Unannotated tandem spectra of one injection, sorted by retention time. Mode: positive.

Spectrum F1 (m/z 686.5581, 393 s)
Intense (above 40% of base peak) | 341.2677, 367.2831
Moderate (10-40%) | 81.0709, 95.0868, 342.2715, 368.2938
Faint (below 10%) | 83.0866, 85.1022, 109.1020, 577.5309

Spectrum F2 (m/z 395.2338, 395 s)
Intense (above 40% of base peak) | 331.1779, 349.2407
Moderate (10-40%) | 95.0865, 110.0723, 112.0880, 173.0115, 189.0075, 303.2328, 349.1950, 350.2426

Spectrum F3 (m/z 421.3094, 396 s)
Intense (above 40% of base peak) | 421.3095
Moderate (10-40%) | 365.2469
Faint (below 10%) | 89.0609, 309.1845, 310.1924, 357.2142, 359.2142, 366.2505, 377.2256

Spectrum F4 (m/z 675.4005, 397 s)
Intense (above 40% of base peak) | 226.8994
Moderate (10-40%) | 98.9845, 146.9333
Faint (below 10%) | 228.8957

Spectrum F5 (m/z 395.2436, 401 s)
Intense (above 40% of base peak) | 395.2405
Moderate (10-40%) | 174.9922, 189.0081, 303.2300, 331.1777, 349.2401, 350.2404
Faint (below 10%) | 110.0725, 173.0119, 349.1957

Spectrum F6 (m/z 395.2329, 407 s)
Intense (above 40% of base peak) | 189.0082, 331.1832, 349.1941, 349.2404
Moderate (10-40%) | 116.9730, 173.0122, 174.9915, 313.1718, 333.1803, 351.1859

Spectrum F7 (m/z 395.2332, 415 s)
Intense (above 40% of base peak) | 174.9906, 189.0078, 331.1771, 349.1935, 349.2401
Moderate (10-40%) | 173.0121, 177.0078, 187.0277, 313.1688, 350.2438

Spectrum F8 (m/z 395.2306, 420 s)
Intense (above 40% of base peak) | 189.0057, 331.1775, 349.2406
Moderate (10-40%) | 173.0124, 174.9921, 177.0079, 303.2326, 332.1858, 349.1938, 350.2413

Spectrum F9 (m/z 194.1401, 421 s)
Intense (above 40% of base peak) | 85.0765, 97.0763, 110.0715, 111.0918, 112.0872, 136.0867, 149.0820, 153.1131, 177.1132, 194.1428

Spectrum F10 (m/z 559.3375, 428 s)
Intense (above 40% of base peak) | 222.9644, 279.0268
Moderate (10-40%) | 204.9540, 280.0305, 335.0893
Faint (below 10%) | 85.0773, 112.0884, 127.0225, 128.9244, 223.9704

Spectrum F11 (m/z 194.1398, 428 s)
Intense (above 40% of base peak) | 85.0765, 110.0716, 111.0919, 112.0872, 136.0867, 149.0820, 151.0974, 153.1131, 177.1132, 194.1427

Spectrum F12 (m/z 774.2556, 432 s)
Intense (above 40% of base peak) | 91.0577, 167.0553, 223.0634, 225.0426, 239.0948, 299.0613
Moderate (10-40%) | 344.9748, 355.0759, 359.0337, 418.9931

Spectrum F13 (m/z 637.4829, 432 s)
Intense (above 40% of base peak) | 233.1894, 619.4696, 620.4746
Moderate (10-40%) | 177.1295, 219.1045, 295.1697, 349.2223, 433.2801, 451.2891, 563.4066

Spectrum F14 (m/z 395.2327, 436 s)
Intense (above 40% of base peak) | 331.1839, 349.2407
Moderate (10-40%) | 116.9734, 158.9961, 173.0128, 174.9920, 177.0081, 189.0055, 303.2347, 349.1934

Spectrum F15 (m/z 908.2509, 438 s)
Intense (above 40% of base peak) | 91.0577, 167.0552, 225.0428, 239.0945, 299.0604, 355.0706, 359.0282
Moderate (10-40%) | 356.0766, 360.0345, 361.0324

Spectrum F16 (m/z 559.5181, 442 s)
Intense (above 40% of base peak) | 559.5178
Moderate (10-40%) | 222.9681, 279.0305
Faint (below 10%) | 85.0771, 87.0928, 90.9776, 171.9490, 194.0318, 254.2858, 354.4177

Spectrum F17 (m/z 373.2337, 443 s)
Intense (above 40% of base peak) | 90.9770, 327.2262
Moderate (10-40%) | 328.2356, 373.2369
Faint (below 10%) | 82.0558, 158.9653, 251.9149

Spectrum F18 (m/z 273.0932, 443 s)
Intense (above 40% of base peak) | 165.0083, 174.0086, 176.0092
Moderate (10-40%) | 146.9976, 150.1046, 167.0066, 232.0726, 233.0769
Faint (below 10%) | 148.9969, 203.1446

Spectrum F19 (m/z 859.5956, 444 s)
Intense (above 40% of base peak) | 859.5916
Faint (below 10%) | 87.0224, 187.1075, 397.2753

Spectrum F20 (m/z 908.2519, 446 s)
Intense (above 40% of base peak) | 91.0578, 167.0576, 239.0943, 299.0609, 359.0280
Moderate (10-40%) | 149.0448, 225.0423, 355.0686, 356.0698, 360.0346

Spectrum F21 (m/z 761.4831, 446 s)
Intense (above 40% of base peak) | 761.4825
Faint (below 10%) | 101.0729, 139.0037, 371.9952, 464.3805, 628.4599

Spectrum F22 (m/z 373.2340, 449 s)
Intense (above 40% of base peak) | 90.9771, 327.2263
Moderate (10-40%) | 328.2289, 373.2363
Faint (below 10%) | 102.1373

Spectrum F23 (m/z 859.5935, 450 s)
Intense (above 40% of base peak) | 859.5931
Faint (below 10%) | 105.9108, 138.0216, 219.2150, 230.7959, 361.0539, 396.0572, 839.7771

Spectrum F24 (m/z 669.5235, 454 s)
Intense (above 40% of base peak) | 339.2275, 507.4159, 669.5217
Moderate (10-40%) | 229.0007, 340.2299, 508.4171, 653.5035
Faint (below 10%) | 415.2322, 509.4264, 583.4217

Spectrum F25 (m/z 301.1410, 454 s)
Intense (above 40% of base peak) | 301.1454
Moderate (10-40%) | 80.9490, 109.0772, 112.0877, 211.1275, 261.1864
Faint (below 10%) | 107.0224, 110.0721, 136.0877, 283.1683

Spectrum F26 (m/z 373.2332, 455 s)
Intense (above 40% of base peak) | 90.9770, 327.2266
Moderate (10-40%) | 328.2296, 373.2374

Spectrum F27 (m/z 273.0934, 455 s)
Intense (above 40% of base peak) | 165.0083, 174.0084, 273.0939
Moderate (10-40%) | 146.9978, 167.0061, 176.0068
Faint (below 10%) | 110.0725, 148.9977, 150.1038, 232.0725

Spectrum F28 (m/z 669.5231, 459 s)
Intense (above 40% of base peak) | 339.2275, 507.4154, 669.5222
Moderate (10-40%) | 229.0015, 340.2296, 508.4178, 651.5157
Faint (below 10%) | 509.4294, 652.5320, 653.5056

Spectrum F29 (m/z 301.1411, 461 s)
Intense (above 40% of base peak) | 301.1455
Moderate (10-40%) | 107.0228, 112.0880, 261.1884
Faint (below 10%) | 80.9490, 109.0772, 110.0725, 124.0879, 203.1313, 283.1688

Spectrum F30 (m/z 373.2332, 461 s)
Intense (above 40% of base peak) | 90.9771, 327.2263
Moderate (10-40%) | 328.2303, 373.2369
Faint (below 10%) | 327.1923

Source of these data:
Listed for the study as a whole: Homo sapiens, environmental samples
MS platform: Orbitrap (Q-Exactive)
Study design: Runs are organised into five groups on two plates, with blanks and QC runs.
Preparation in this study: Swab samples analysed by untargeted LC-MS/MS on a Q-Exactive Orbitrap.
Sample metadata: material: swab
MassIVE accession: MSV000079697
